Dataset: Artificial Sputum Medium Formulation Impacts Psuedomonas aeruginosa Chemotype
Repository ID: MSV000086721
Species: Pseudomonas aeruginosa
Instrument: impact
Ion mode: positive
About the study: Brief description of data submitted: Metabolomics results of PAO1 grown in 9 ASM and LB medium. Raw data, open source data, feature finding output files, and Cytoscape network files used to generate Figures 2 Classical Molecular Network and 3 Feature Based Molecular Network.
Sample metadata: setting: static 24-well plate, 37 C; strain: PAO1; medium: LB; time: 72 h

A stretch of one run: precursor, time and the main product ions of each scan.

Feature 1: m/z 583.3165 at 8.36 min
peaks = [(118.086,2),(155.046,3),(181.098,3),(189.124,4),(194.118,3),(210.075,4),(255.078,2),(283.263,2),(322.185,3),(322.260,3),(345.159,10),(346.176,3),(435.306,4),(453.260,2),(469.283,3),(525.898,6),(581.368,12),(583.318,100)]

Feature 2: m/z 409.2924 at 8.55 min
peaks = [(104.989,6),(150.077,6),(166.060,5),(185.008,5),(193.089,5),(205.082,6),(210.081,6),(211.127,9),(224.003,6),(251.047,7),(264.270,11),(265.147,5),(286.111,5),(311.268,5),(366.267,6),(407.285,6),(407.333,6),(409.294,100)]

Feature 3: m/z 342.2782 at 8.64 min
peaks = [(69.070,8),(85.028,6),(109.100,4),(111.117,5),(123.011,4),(123.039,5),(146.092,6),(159.066,4),(186.222,5),(188.081,4),(210.077,7),(211.088,4),(229.161,6),(259.144,4),(282.280,7),(340.358,7),(340.391,8),(342.280,100)]

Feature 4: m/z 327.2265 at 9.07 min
peaks = [(71.998,29),(79.056,44),(98.985,68),(109.100,31),(119.038,45),(123.081,39),(146.043,35),(147.116,38),(160.023,31),(172.076,29),(186.223,100),(197.035,34),(197.073,40),(203.101,29),(204.915,34),(210.080,77),(210.125,28),(254.115,38)]

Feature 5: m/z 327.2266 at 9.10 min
peaks = [(81.076,27),(98.986,36),(121.013,22),(138.005,17),(146.981,19),(147.027,19),(169.131,18),(173.134,18),(184.204,19),(186.223,100),(190.030,26),(210.083,37),(213.074,19),(215.025,21),(229.097,20),(253.153,19),(293.246,21),(327.229,72)]

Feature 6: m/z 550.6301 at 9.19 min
peaks = [(102.040,3),(126.975,2),(132.101,2),(175.112,2),(179.065,2),(198.969,2),(210.077,2),(263.174,2),(288.191,2),(298.347,5),(307.109,4),(318.171,2),(330.109,2),(363.174,4),(467.196,3),(473.348,2),(475.300,2),(550.627,100)]

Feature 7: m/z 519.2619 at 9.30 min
peaks = [(151.026,3),(153.127,7),(159.064,9),(162.909,3),(171.141,5),(225.078,3),(232.059,3),(247.238,3),(252.051,3),(260.167,9),(261.146,4),(308.109,3),(353.226,5),(381.303,10),(401.219,4),(463.306,6),(476.299,3),(519.261,100)]

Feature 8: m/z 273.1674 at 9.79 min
peaks = [(119.035,15),(133.052,14),(159.065,32),(160.071,14),(172.073,15),(175.061,100),(176.073,14),(185.073,14),(186.057,16),(187.059,14),(188.074,16),(215.124,14),(232.065,19),(256.177,15),(273.166,68)]

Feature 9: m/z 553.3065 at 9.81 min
peaks = [(217.119,2),(241.195,3),(270.184,3),(273.165,3),(276.158,2),(282.280,3),(286.181,4),(288.195,5),(363.178,10),(363.253,7),(381.260,6),(419.242,5),(511.282,3),(550.631,9),(551.388,24),(551.442,3),(551.630,67),(553.305,100)]

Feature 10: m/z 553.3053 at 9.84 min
peaks = [(211.131,4),(251.043,4),(274.180,4),(288.196,3),(307.110,12),(363.174,17),(363.251,19),(364.252,4),(365.254,3),(381.260,42),(382.267,16),(383.265,3),(413.261,3),(419.233,3),(550.626,6),(551.391,100),(551.633,31),(553.305,52)]

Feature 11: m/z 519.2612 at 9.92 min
peaks = [(88.077,2),(122.067,2),(207.096,2),(237.149,2),(249.039,1),(252.049,1),(260.166,2),(274.182,1),(298.350,1),(307.108,5),(308.116,2),(347.169,1),(363.170,1),(364.171,2),(482.822,2),(517.335,1),(517.426,3),(519.260,100)]

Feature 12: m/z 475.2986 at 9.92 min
peaks = [(149.095,5),(175.013,5),(190.166,3),(223.096,3),(249.061,4),(251.046,75),(252.049,7),(252.079,3),(301.206,3),(307.109,100),(308.115,9),(363.172,91),(364.175,17),(381.183,4),(419.236,19),(420.237,4),(473.317,6),(473.344,4)]

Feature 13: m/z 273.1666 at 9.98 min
peaks = [(115.078,7),(144.080,7),(145.051,8),(146.059,10),(147.067,17),(159.066,7),(175.062,61),(176.067,11),(178.049,10),(185.094,7),(186.055,25),(188.071,33),(189.077,18),(197.077,8),(200.068,7),(202.086,7),(232.063,35),(273.166,100)]

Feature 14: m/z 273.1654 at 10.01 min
peaks = [(138.091,6),(146.060,7),(147.068,7),(159.069,11),(160.077,11),(172.077,10),(175.063,25),(176.070,12),(186.055,10),(186.091,6),(187.059,10),(188.076,11),(201.071,7),(202.090,7),(232.062,39),(240.089,6),(273.167,100)]

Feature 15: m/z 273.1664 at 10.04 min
peaks = [(93.075,9),(98.107,11),(130.068,8),(146.054,9),(147.069,18),(158.059,9),(159.066,13),(174.056,13),(175.061,36),(176.063,12),(186.054,12),(187.097,17),(189.079,9),(217.082,10),(232.064,22),(232.103,9),(233.063,9),(273.169,100)]

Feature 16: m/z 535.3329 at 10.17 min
peaks = [(251.045,17),(252.050,3),(282.280,10),(307.107,52),(308.113,10),(363.172,100),(364.177,23),(365.180,4),(419.235,41),(420.238,7),(421.243,3),(441.221,6),(457.355,4),(475.298,9),(476.304,3),(495.265,3),(497.281,47),(498.285,5)]

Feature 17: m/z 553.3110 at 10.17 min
peaks = [(123.041,3),(251.046,15),(251.128,3),(260.161,3),(307.109,32),(308.112,6),(309.114,2),(363.172,100),(364.173,15),(419.234,26),(420.237,9),(473.347,3),(475.297,9),(513.311,3),(550.636,3),(551.631,28),(551.677,3),(553.303,7)]

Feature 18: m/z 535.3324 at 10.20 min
peaks = [(251.046,25),(252.049,3),(282.279,12),(283.281,2),(299.303,5),(307.108,50),(308.114,15),(363.172,100),(364.174,24),(381.188,2),(419.235,45),(420.239,10),(441.215,8),(457.346,4),(475.297,13),(476.304,6),(497.280,45),(498.284,10)]

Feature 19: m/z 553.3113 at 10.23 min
peaks = [(210.076,4),(251.049,15),(260.163,7),(274.151,5),(282.281,8),(307.109,45),(308.112,11),(363.172,100),(364.178,23),(370.150,9),(388.160,4),(419.236,15),(420.238,14),(473.345,4),(475.294,7),(550.628,6),(551.356,4),(551.630,35)]

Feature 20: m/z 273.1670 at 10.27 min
peaks = [(137.098,8),(146.058,6),(159.069,20),(172.077,10),(175.064,38),(186.052,18),(187.059,14),(188.068,6),(195.137,9),(200.077,6),(202.086,16),(216.098,7),(231.125,6),(234.052,8),(258.139,7),(273.167,100)]

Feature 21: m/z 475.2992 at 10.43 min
peaks = [(57.072,6),(123.043,5),(152.061,4),(194.884,4),(221.118,4),(251.048,59),(252.053,13),(296.921,4),(307.110,100),(308.113,19),(308.939,4),(317.206,4),(354.945,4),(363.172,99),(364.175,16),(375.938,4),(419.237,12),(473.342,9)]

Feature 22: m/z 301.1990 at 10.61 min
peaks = [(95.091,12),(117.070,6),(161.060,6),(183.069,6),(214.218,6),(301.197,100)]

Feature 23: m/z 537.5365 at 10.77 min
peaks = [(101.061,3),(159.070,2),(244.134,2),(255.115,2),(264.271,2),(281.295,26),(282.278,100),(283.283,25),(284.285,3),(286.183,3),(299.303,28),(300.309,8),(307.114,3),(363.178,3),(419.233,3),(497.277,4),(498.274,3),(537.535,7)]

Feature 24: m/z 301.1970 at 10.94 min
peaks = [(125.059,6),(133.100,6),(215.093,5),(256.162,9),(301.199,100)]

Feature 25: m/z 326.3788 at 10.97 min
peaks = [(146.028,3),(165.061,4),(165.087,3),(186.220,26),(187.225,3),(190.034,3),(193.097,3),(229.105,5),(231.736,5),(255.118,5),(283.150,3),(326.377,100)]

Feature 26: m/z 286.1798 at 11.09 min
peaks = [(64.978,16),(146.059,17),(148.080,13),(157.081,10),(159.066,10),(171.061,11),(174.052,18),(175.061,36),(176.073,19),(181.083,9),(186.055,54),(188.063,20),(189.079,12),(201.073,10),(202.085,11),(202.106,10),(240.237,9),(286.182,100)]

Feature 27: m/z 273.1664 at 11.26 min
peaks = [(113.024,5),(122.068,5),(146.062,5),(175.063,12),(188.068,4),(215.088,5),(232.056,9),(273.167,100)]

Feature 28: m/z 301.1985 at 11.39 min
peaks = [(99.082,6),(117.065,5),(131.088,5),(157.085,7),(173.083,6),(175.064,5),(176.067,6),(199.098,6),(240.231,6),(301.198,100)]

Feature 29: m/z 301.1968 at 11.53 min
peaks = [(109.106,6),(151.072,6),(175.063,6),(240.231,11),(301.196,100)]

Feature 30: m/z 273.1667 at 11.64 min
peaks = [(107.082,6),(144.992,8),(148.087,6),(159.066,7),(175.064,14),(215.124,5),(232.062,11),(273.165,100)]

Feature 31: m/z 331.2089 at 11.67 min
peaks = [(175.063,8),(177.059,6),(197.077,6),(201.107,6),(203.087,7),(210.079,7),(241.146,6),(257.141,6),(329.190,5),(329.228,11),(331.209,100)]

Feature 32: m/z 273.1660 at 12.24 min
peaks = [(123.964,6),(144.992,9),(172.073,6),(186.057,8),(189.077,7),(212.071,6),(232.058,14),(233.064,7),(271.184,10),(273.166,100)]

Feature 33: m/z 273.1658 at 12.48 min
peaks = [(141.000,6),(159.068,7),(176.065,6),(181.076,7),(232.062,19),(233.065,6),(271.191,5),(273.166,100)]

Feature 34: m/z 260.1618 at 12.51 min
peaks = [(79.060,3),(93.059,2),(133.053,2),(147.067,2),(147.095,2),(149.068,2),(161.053,3),(162.056,4),(163.055,2),(175.061,35),(176.068,5),(188.070,6),(189.074,6),(218.115,2),(260.162,100)]

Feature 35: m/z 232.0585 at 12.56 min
peaks = [(86.089,3),(100.075,6),(110.070,3),(128.105,12),(144.992,31),(146.061,4),(213.118,3),(232.059,100)]

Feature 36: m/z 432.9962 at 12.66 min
peaks = [(104.990,100),(105.996,2),(107.964,1),(186.991,84),(187.995,3),(268.992,18),(312.289,1)]

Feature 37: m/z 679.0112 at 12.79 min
peaks = [(104.992,12),(134.019,1),(176.067,1),(186.994,39),(187.996,2),(210.046,1),(228.983,3),(244.952,2),(268.997,100),(270.002,7),(271.005,2),(272.023,1),(350.996,4),(352.003,1),(433.004,11),(434.010,2),(515.008,1),(519.265,1)]

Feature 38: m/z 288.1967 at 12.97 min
peaks = [(120.002,5),(144.083,4),(159.070,7),(162.053,4),(162.095,4),(166.086,5),(172.079,4),(175.063,15),(186.057,16),(186.089,5),(188.072,7),(197.108,5),(200.069,9),(232.062,4),(286.183,4),(288.195,100)]

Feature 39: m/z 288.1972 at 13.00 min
peaks = [(84.083,8),(100.957,5),(131.075,5),(138.099,5),(146.059,7),(147.063,6),(154.071,5),(159.072,5),(175.017,11),(175.062,39),(186.055,5),(187.056,9),(187.080,8),(189.071,9),(204.087,6),(206.128,6),(232.060,7),(288.195,100)]

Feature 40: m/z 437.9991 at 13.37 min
peaks = [(98.975,4),(151.074,4),(155.958,6),(191.977,5),(273.988,4),(274.989,11),(287.014,8),(289.010,100),(290.012,13),(293.000,4),(301.016,10),(307.016,8),(321.004,5),(333.991,41),(334.988,9),(361.710,4),(377.981,5),(424.656,5)]
